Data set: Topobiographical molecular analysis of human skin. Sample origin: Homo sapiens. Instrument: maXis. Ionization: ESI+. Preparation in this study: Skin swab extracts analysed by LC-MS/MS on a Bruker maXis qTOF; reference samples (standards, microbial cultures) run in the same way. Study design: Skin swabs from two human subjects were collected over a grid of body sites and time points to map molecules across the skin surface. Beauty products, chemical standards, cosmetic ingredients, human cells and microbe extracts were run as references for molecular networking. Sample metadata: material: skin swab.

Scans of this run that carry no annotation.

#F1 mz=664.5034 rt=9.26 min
98.963 453
260.901 413
364.846 852
365.847 413
428.941 426
655.468 573
655.964 759
657.954 479
659.835 413
660.931 479
661.623 586
661.963 999
662.821 453
662.949 599

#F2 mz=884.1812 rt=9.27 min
115.018 330
173.013 999
310.033 580
311.043 321
323.035 366
364.841 981
365.841 321
542.963 321
879.876 410
880.030 517
880.925 678
880.974 357
881.961 375
882.491 330

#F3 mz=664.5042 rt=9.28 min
116.995 468
173.015 375
231.009 335
232.989 329
336.832 266
352.788 289
364.839 491
655.465 999
655.966 716
657.938 254
660.978 283
661.641 422
661.994 404
662.965 450

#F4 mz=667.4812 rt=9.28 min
115.019 180
116.996 177
173.017 269
307.998 134
309.027 124
655.467 269
655.970 239
656.470 137
656.972 201
658.456 134
663.975 999
664.476 906
664.976 602
665.471 446

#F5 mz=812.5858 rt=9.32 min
115.019 123
173.012 241
231.012 114
283.034 326
284.036 146
336.830 197
498.935 303
808.038 109
808.963 999
809.027 122
809.464 882
809.968 663
810.467 137
810.961 139

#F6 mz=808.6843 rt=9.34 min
115.018 146
116.994 207
173.014 487
213.984 221
231.008 370
241.006 293
242.983 175
270.006 182
271.976 223
283.036 999
284.035 336
327.997 139
346.998 202
800.454 353

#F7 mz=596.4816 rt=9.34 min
150.989 104
152.973 87
165.990 76
166.973 84
182.952 208
194.947 129
276.957 200
278.967 87
292.935 84
294.953 999
295.955 273
296.955 115
316.913 113
593.022 121

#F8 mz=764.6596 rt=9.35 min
260.901 206
261.298 97
283.035 999
284.041 166
308.955 101
315.903 115
364.854 119
759.949 97
760.903 123
761.035 166
761.249 101
761.447 97
762.954 202
763.036 119

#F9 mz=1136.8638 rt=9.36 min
122.003 54
296.032 56
309.029 999
310.033 131
353.024 52
398.887 75
520.785 77
524.961 52
534.966 50
1096.193 50
1132.831 56
1133.912 100
1134.871 67
1134.953 71

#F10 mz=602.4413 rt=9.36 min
95.008 50
106.996 71
170.973 45
260.899 344
261.902 87
274.707 44
316.917 101
364.839 999
365.845 165
411.031 759
412.032 445
413.034 114
414.037 57
598.978 89

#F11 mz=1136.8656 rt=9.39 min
132.995 27
149.016 27
170.974 27
191.035 27
192.999 28
246.168 27
291.940 28
309.030 999
310.033 253
336.836 42
387.918 30
1132.866 36
1132.948 31
1133.932 29

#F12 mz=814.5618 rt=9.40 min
115.018 87
173.013 121
174.017 64
364.842 107
809.463 69
809.974 300
810.054 61
810.468 197
810.968 118
811.442 999
811.942 905
812.443 544
812.950 362
812.965 265

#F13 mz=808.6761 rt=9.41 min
115.019 131
116.022 110
173.012 462
213.984 265
231.007 253
232.986 203
270.001 126
271.979 138
283.035 999
284.034 328
289.000 203
310.972 115
404.994 112
800.450 205

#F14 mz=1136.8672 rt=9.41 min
121.002 42
132.981 51
177.878 27
295.042 29
309.029 999
310.033 133
311.036 45
312.035 37
335.020 36
336.833 34
368.825 27
514.779 28
1068.728 29
1133.908 46

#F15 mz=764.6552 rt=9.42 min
260.898 113
266.300 101
266.932 91
283.034 999
284.039 261
309.038 119
332.932 110
336.830 182
364.842 154
452.987 119
490.942 94
761.032 141
762.963 195
763.033 116

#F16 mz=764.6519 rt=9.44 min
232.003 71
242.969 73
283.033 999
317.923 110
323.027 110
336.836 87
352.940 79
760.913 84
761.030 89
761.968 142
762.031 155
762.895 115
762.961 184
763.032 131

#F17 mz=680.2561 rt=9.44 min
260.902 27
283.032 47
300.976 31
302.982 30
320.983 27
336.832 614
337.835 96
338.834 34
364.841 999
365.844 285
366.846 59
382.837 26
676.065 30
676.978 31

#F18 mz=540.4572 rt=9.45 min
112.969 57
113.974 54
146.997 87
150.985 85
184.988 57
192.966 257
210.961 999
211.964 102
222.916 57
260.911 57
271.077 68
336.832 71
494.985 73
538.098 80

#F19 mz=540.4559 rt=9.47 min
98.964 118
100.978 146
128.949 108
156.970 90
158.994 103
164.993 103
192.968 359
193.969 75
194.978 181
210.964 999
211.964 206
282.947 98
520.126 80
537.102 100

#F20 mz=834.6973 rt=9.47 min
282.974 207
283.978 207
307.019 593
309.029 999
310.032 393
311.037 271
336.834 257
364.841 471
365.845 343
830.955 228
831.917 300
832.019 343
832.928 293
833.010 285

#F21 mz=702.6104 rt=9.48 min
162.943 108
163.949 59
283.035 120
309.030 509
310.031 73
336.835 100
342.878 130
359.889 64
360.894 50
364.842 999
698.423 74
698.922 89
699.440 55
700.950 93

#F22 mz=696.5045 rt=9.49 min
115.018 211
116.996 154
173.013 120
174.991 106
231.011 85
281.023 87
352.797 85
380.801 103
684.464 128
692.977 999
693.478 875
693.975 331
694.478 147
694.973 166

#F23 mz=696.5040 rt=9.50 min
115.018 110
116.995 47
173.014 192
231.011 47
255.027 54
684.468 112
684.967 89
686.948 50
692.976 999
693.477 757
693.975 439
694.303 48
694.482 135
694.964 97

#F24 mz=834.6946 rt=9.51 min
227.024 138
234.961 129
309.030 999
310.032 391
311.041 230
364.834 156
377.021 161
556.940 129
752.874 152
830.950 147
831.947 161
832.006 189
832.889 166
833.009 308

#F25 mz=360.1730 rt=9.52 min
104.949 202
105.951 15
107.880 27
142.997 11
158.836 10
162.944 999
163.141 10
163.946 133
164.948 19
206.973 10

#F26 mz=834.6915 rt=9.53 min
134.897 87
232.893 103
309.029 999
310.031 125
311.048 138
358.986 72
364.845 111
544.916 80
829.924 77
830.939 111
831.941 209
832.016 125
832.974 140
833.043 82

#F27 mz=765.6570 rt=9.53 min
184.989 58
283.035 999
284.040 165
307.015 167
336.842 70
362.968 66
364.841 124
465.909 58
544.958 60
761.988 68
762.039 198
762.959 101
763.025 91
764.048 805

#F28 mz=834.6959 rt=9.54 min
95.011 69
255.939 69
260.901 73
294.922 69
307.011 83
309.030 999
310.035 193
311.037 88
364.833 125
830.946 78
830.997 93
831.941 100
832.026 193
833.010 110

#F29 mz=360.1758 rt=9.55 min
104.949 337
105.951 15
107.877 13
134.887 12
142.990 13
148.939 14
162.944 999
163.947 108
180.938 13
248.986 15
250.921 13
296.964 13
318.977 14
322.972 13

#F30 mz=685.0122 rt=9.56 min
115.018 696
116.995 678
173.012 935
231.010 504
336.834 550
364.841 486
365.843 788
402.925 513
681.982 586
682.019 999
682.274 495
682.488 513
682.955 981
683.490 495

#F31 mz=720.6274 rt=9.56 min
115.023 202
213.982 284
283.037 999
284.042 386
307.013 430
308.019 234
380.802 430
485.946 202
715.944 202
716.994 284
717.966 196
718.038 544
718.970 335
719.048 246

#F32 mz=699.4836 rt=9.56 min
116.997 39
162.943 68
173.013 80
242.981 35
309.028 203
342.877 83
359.892 83
687.451 46
695.451 711
695.954 999
696.452 552
696.959 271
697.449 100
697.928 754

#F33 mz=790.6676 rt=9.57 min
111.030 115
309.030 999
310.032 419
311.044 308
317.669 120
320.911 133
336.838 157
787.049 161
787.976 133
787.995 216
788.020 203
788.037 161
788.950 281
789.028 157

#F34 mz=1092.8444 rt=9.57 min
121.003 134
148.007 102
198.933 95
210.926 88
234.949 98
285.790 106
307.018 113
309.029 999
310.033 257
364.848 106
460.920 91
1087.936 116
1089.933 120
1089.985 102

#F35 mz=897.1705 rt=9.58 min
115.019 541
116.998 972
132.978 583
173.014 694
174.005 611
174.989 680
231.009 999
232.989 888
283.035 639
416.921 527
838.939 527
892.983 611
893.975 764
894.952 749

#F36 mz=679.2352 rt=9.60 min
173.109 21
283.189 42
309.203 29
319.142 22
335.155 23
337.020 483
338.019 89
365.042 999
366.045 216
367.045 23
407.205 27
676.301 25
676.438 24
676.826 33

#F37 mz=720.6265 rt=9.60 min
109.074 162
177.049 106
233.113 112
283.191 999
284.196 298
307.189 291
308.188 116
381.010 241
382.020 162
521.273 112
684.422 116
717.890 112
718.336 112
718.446 334

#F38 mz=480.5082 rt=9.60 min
135.082 699
139.043 600
141.076 999
159.076 699
174.972 550
223.045 550
225.829 650
244.162 550
256.196 600
270.909 600
283.100 924
335.202 575
338.023 799
435.253 924

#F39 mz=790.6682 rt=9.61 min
184.156 125
283.203 130
307.185 200
309.199 999
310.208 350
311.219 310
337.018 235
353.176 125
365.042 135
407.194 130
787.382 140
788.384 210
788.452 190
788.812 155

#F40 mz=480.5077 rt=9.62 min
100.091 205
116.124 243
131.149 205
135.027 215
136.030 215
141.135 999
142.140 224
150.114 224
221.176 224
256.300 271
261.152 233
338.205 215
435.412 224
478.570 215

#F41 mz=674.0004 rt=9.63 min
149.083 218
163.098 200
281.285 250
283.307 999
307.307 346
309.325 746
310.330 146
335.259 157
337.156 314
343.209 161
360.236 153
365.189 425
671.097 182
671.611 182

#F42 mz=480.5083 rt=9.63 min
102.092 37
103.100 33
108.088 33
112.089 29
133.081 34
141.111 107
253.200 36
256.264 40
257.265 68
337.110 64
435.367 108
465.372 40
477.307 31
480.513 999

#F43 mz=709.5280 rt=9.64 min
95.088 13
243.096 14
309.278 150
310.282 39
365.135 999
366.139 222
367.140 63
368.139 13
706.540 13
706.549 16
707.282 13
707.574 36
709.535 82

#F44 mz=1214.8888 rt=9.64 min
175.959 85
251.122 96
255.231 999
256.233 236
281.243 147
283.256 273
298.293 88
307.265 96
309.277 826
310.280 173
311.285 107
467.206 88
521.242 88
1212.940 103

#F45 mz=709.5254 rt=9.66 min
147.115 15
227.197 15
243.097 13
309.276 113
310.280 14
365.135 999
365.785 17
366.139 241
367.138 40
706.534 14
707.269 13
707.528 13
707.583 35
709.532 48

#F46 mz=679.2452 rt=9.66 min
115.113 26
117.092 31
283.262 94
284.269 28
337.103 401
338.106 133
365.135 999
365.217 24
366.138 232
367.139 28
676.483 35
676.608 46
677.494 41
677.609 42

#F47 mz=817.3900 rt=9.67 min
104.989 256
177.022 468
233.080 250
273.057 237
336.969 999
337.975 435
364.991 724
441.036 333
495.063 237
545.017 250
813.315 275
814.315 487
815.238 352
815.304 275

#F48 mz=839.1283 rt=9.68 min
173.084 759
227.105 999
233.079 377
309.156 508
310.156 475
311.170 300
364.990 388
662.336 257
835.372 775
836.323 268
836.381 508
836.791 229
837.297 273
837.364 388

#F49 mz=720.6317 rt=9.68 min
173.084 136
214.064 116
243.080 149
283.150 999
284.149 227
299.120 111
307.138 288
308.142 108
328.133 152
380.956 136
502.167 122
683.308 108
717.284 205
718.206 138

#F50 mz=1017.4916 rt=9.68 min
201.030 480
336.979 615
495.056 769
545.022 519
641.055 634
642.075 519
745.037 615
746.068 596
945.054 577
1013.364 999
1014.203 500
1014.397 961
1015.367 615
1015.502 538

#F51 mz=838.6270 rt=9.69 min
117.081 231
173.137 226
175.119 112
227.179 239
269.703 127
309.252 999
310.255 283
311.262 206
337.075 117
834.631 362
835.551 122
835.638 551
836.057 125
836.643 346

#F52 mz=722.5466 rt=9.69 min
115.102 173
116.101 69
117.080 113
173.143 70
231.172 70
255.131 65
283.238 999
284.241 229
381.079 90
719.428 75
719.816 226
719.927 62
720.146 80
720.575 433

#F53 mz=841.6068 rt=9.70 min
115.101 153
117.081 171
173.138 420
227.180 313
231.176 139
269.224 115
278.214 104
365.107 565
837.633 134
838.467 112
838.567 635
839.065 999
839.572 753
840.067 281

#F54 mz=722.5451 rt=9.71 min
163.173 431
177.206 368
337.314 589
345.339 452
381.350 768
382.351 599
601.977 400
714.993 368
719.069 810
719.991 379
720.076 642
720.341 474
720.677 999
721.003 810

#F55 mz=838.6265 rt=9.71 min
133.170 228
337.314 219
365.369 315
501.601 228
603.855 289
619.830 280
755.047 263
834.687 228
835.157 245
835.229 719
836.109 438
836.238 999
836.663 394
837.078 280

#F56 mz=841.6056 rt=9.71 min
219.269 51
261.282 48
337.315 64
365.366 264
366.357 66
463.652 44
565.880 51
831.335 51
833.134 71
838.131 49
838.179 57
839.169 571
839.275 80
839.667 999

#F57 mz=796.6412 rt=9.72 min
240.850 545
262.304 590
281.275 590
293.867 568
365.361 863
481.819 568
523.689 613
540.881 545
779.517 568
793.181 999
794.093 568
794.194 681
795.063 590
795.134 681

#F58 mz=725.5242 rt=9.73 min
173.208 247
233.247 106
283.354 89
284.356 78
337.209 61
381.229 178
714.262 76
721.775 68
721.874 78
722.547 68
722.779 999
722.864 57
723.283 779
723.786 466

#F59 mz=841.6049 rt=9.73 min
115.147 192
117.126 144
173.205 154
227.271 175
231.268 168
240.773 77
261.194 91
365.248 185
656.694 82
830.894 82
837.891 96
838.904 970
839.399 999
839.912 826

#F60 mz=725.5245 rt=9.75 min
115.111 59
117.090 81
173.154 109
231.194 48
284.266 60
714.545 40
715.046 41
722.327 44
722.482 55
722.555 999
722.622 49
723.056 922
723.559 435
725.535 988

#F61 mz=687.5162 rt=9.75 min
255.233 95
283.263 323
287.046 91
307.261 108
309.183 88
309.279 999
310.281 206
447.913 91
495.040 88
553.940 114
684.503 108
685.024 91
685.509 186
687.520 966

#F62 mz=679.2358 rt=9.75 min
243.102 13
261.109 12
283.262 100
284.268 13
337.105 498
338.109 74
339.109 18
340.111 12
365.136 999
366.139 251
367.140 32
368.141 14
676.610 43
677.617 30

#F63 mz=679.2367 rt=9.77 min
233.175 24
239.162 23
283.265 92
321.249 25
335.147 24
337.106 481
338.108 132
361.240 25
365.138 999
366.143 239
367.139 46
676.613 47
677.482 25
677.612 57

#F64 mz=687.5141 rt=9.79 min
205.080 67
215.070 63
226.949 91
283.263 179
307.261 118
309.277 962
310.283 216
365.138 114
401.232 132
601.476 67
684.518 77
685.501 153
685.558 74
687.519 999

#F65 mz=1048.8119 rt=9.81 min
93.067 109
217.081 138
288.276 117
309.277 999
310.280 180
312.284 109
337.097 142
365.133 222
366.138 109
382.706 105
705.505 109
830.878 105
1046.806 163
1048.823 615

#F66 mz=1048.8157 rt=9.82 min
137.092 88
184.883 103
261.113 198
309.281 999
310.281 252
311.277 95
331.188 103
337.113 149
365.133 84
381.355 84
541.007 88
1045.804 130
1046.808 114
1048.822 785

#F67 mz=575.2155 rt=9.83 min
95.086 61
134.094 67
229.153 64
231.207 64
233.176 69
247.235 88
261.110 301
262.111 107
337.102 999
338.106 133
365.137 336
366.139 139
572.420 61
573.402 64

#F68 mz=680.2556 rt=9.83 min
233.166 15
243.097 14
243.118 15
284.266 19
337.105 511
338.109 100
339.112 19
340.107 13
361.250 14
365.136 999
366.138 226
367.144 45
676.513 16
676.614 22

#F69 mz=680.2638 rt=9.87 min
173.148 25
231.194 22
257.176 18
283.262 74
284.261 21
337.102 586
338.107 102
339.106 25
365.135 999
365.210 18
366.137 274
367.143 60
388.281 18
677.611 25

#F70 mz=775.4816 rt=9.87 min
159.123 105
177.121 94
215.146 83
237.134 112
262.251 80
289.133 90
295.941 80
321.203 80
329.234 80
331.156 90
365.134 999
366.140 116
367.138 109
414.894 87

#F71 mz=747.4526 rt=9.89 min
92.059 82
106.072 73
251.128 70
269.976 73
294.912 73
298.752 101
309.275 155
337.104 999
338.113 108
373.943 76
385.956 79
395.359 70
427.321 79
446.305 73

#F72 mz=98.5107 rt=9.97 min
90.008 999

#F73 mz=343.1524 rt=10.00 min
105.032 715
106.036 171
123.043 57
129.022 76
163.075 999
164.076 176
165.074 68
165.993 57
190.867 57
239.126 57
259.025 62
283.924 65
311.237 65
341.273 62

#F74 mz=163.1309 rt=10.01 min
105.032 999
106.035 135
107.032 53
107.073 64
109.076 56
113.965 66
116.971 122
117.956 66
123.073 58
125.965 69
127.073 77
142.974 61
143.991 58
149.118 66
